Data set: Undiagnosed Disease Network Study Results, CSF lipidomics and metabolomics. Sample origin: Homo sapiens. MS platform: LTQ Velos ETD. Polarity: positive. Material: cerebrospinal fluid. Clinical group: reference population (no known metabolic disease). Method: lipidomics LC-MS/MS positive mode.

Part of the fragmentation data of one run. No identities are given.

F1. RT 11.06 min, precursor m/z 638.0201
#mz	relative abundance [%]
582.245	100
581.240	83
572.981	7
526.184	29
525.179	38
394.093	9
393.088	25
337.022	11
330.243	9
151.098	7

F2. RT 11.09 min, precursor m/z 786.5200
#mz	relative abundance [%]
615.808	7
533.228	64
499.016	7
487.220	15
435.251	100
413.272	28
374.206	48
364.056	7
254.248	13
120.966	37

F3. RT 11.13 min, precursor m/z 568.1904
#mz	relative abundance [%]
537.604	36
355.069	100
312.296	77
311.292	83
281.051	38
237.078	44
212.007	39
211.772	32
174.148	65
113.852	32

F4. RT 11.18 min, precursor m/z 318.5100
#mz	relative abundance [%]
301.367	86
298.673	84
275.773	100
217.930	54
169.204	85
168.186	64
160.145	68
137.078	61
120.093	62
109.103	58

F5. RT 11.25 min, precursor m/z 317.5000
#mz	relative abundance [%]
299.157	15
285.299	9
270.336	9
206.221	14
143.189	19
127.127	43
126.107	20
111.133	100
110.082	26
79.090	8

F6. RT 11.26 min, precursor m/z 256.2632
#mz	relative abundance [%]
239.058	100
238.141	74
221.065	6
219.888	9
212.039	8
210.079	22
196.056	27
172.197	6
137.142	14
102.134	26

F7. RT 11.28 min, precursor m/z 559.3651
#mz	relative abundance [%]
542.465	15
541.447	100
540.480	23
524.420	12
523.304	11
503.226	23
501.356	18
439.473	18
351.290	11
325.186	13

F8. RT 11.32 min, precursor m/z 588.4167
#mz	relative abundance [%]
571.410	59
570.342	88
569.600	42
553.277	37
552.350	25
550.400	35
530.444	25
503.395	43
501.486	100
500.866	28

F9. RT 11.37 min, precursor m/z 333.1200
#mz	relative abundance [%]
277.062	100

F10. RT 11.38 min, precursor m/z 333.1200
#mz	relative abundance [%]
277.055	100

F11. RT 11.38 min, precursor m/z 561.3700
#mz	relative abundance [%]
544.395	18
543.477	58
505.349	66
504.283	73
503.352	30
502.367	100
501.351	86
476.037	14
463.388	27
445.215	14

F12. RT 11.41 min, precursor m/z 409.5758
#mz	relative abundance [%]
378.201	5
376.650	45
109.077	100
108.124	8

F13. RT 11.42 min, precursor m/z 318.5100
#mz	relative abundance [%]
222.203	7
208.239	9
207.258	14
157.077	7
156.200	6
126.157	8
122.076	9
111.137	88
99.043	6
95.106	100

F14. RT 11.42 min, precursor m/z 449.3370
#mz	relative abundance [%]
449.331	71
432.248	26
431.305	100
405.126	21
391.143	27
389.066	29
337.232	21
291.240	17
225.033	17
207.153	20

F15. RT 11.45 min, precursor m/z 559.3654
#mz	relative abundance [%]
542.432	5
541.396	15
503.205	100

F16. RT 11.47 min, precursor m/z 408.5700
#mz	relative abundance [%]
375.835	43
109.099	100
108.087	49

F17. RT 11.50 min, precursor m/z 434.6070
#mz	relative abundance [%]
134.134	100

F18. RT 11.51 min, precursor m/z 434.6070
#mz	relative abundance [%]
415.823	10
134.116	100

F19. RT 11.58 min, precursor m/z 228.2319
#mz	relative abundance [%]
211.231	54
210.167	100
193.219	52
192.183	19
186.088	14
182.134	20
175.189	15
170.177	40
169.208	27
139.929	12

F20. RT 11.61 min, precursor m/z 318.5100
#mz	relative abundance [%]
301.223	26
300.313	8
258.181	4
206.153	12
190.235	5
143.167	19
133.093	5
126.155	9
101.116	4
95.109	100

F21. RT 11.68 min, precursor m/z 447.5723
#mz	relative abundance [%]
148.102	7
147.099	100
128.082	8
104.070	9

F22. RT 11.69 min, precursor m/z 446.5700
#mz	relative abundance [%]
147.090	100
128.056	12
105.106	6
104.031	10

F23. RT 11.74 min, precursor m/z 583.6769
#mz	relative abundance [%]
566.275	24
565.333	51
564.595	16
525.480	100
524.327	24
523.133	29
509.416	19
499.060	17
495.482	15
219.166	21

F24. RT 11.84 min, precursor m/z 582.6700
#mz	relative abundance [%]
565.484	64
564.526	61
539.361	25
527.264	30
526.321	100
524.519	87
523.052	47
522.236	38
497.755	44
421.189	25

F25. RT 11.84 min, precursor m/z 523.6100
#mz	relative abundance [%]
505.604	6
224.144	53
223.138	24
207.117	19
206.111	100
205.105	80
204.099	11
191.112	6
164.123	62
163.117	49

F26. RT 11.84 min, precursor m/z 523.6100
#mz	relative abundance [%]
505.588	23
504.613	19
491.585	100
490.702	34
224.110	44
223.119	22
207.094	5
206.085	20
205.098	17
164.108	4

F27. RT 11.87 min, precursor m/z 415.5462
#mz	relative abundance [%]
115.077	100

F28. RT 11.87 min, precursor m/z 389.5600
#mz	relative abundance [%]
89.099	100

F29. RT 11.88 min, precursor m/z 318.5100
#mz	relative abundance [%]
301.091	100
300.259	47
291.071	14
290.329	15
230.273	25
169.193	26
165.098	14
160.097	24
123.066	19
99.129	26

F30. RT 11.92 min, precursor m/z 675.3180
#mz	relative abundance [%]
675.325	100
470.177	1
469.110	11
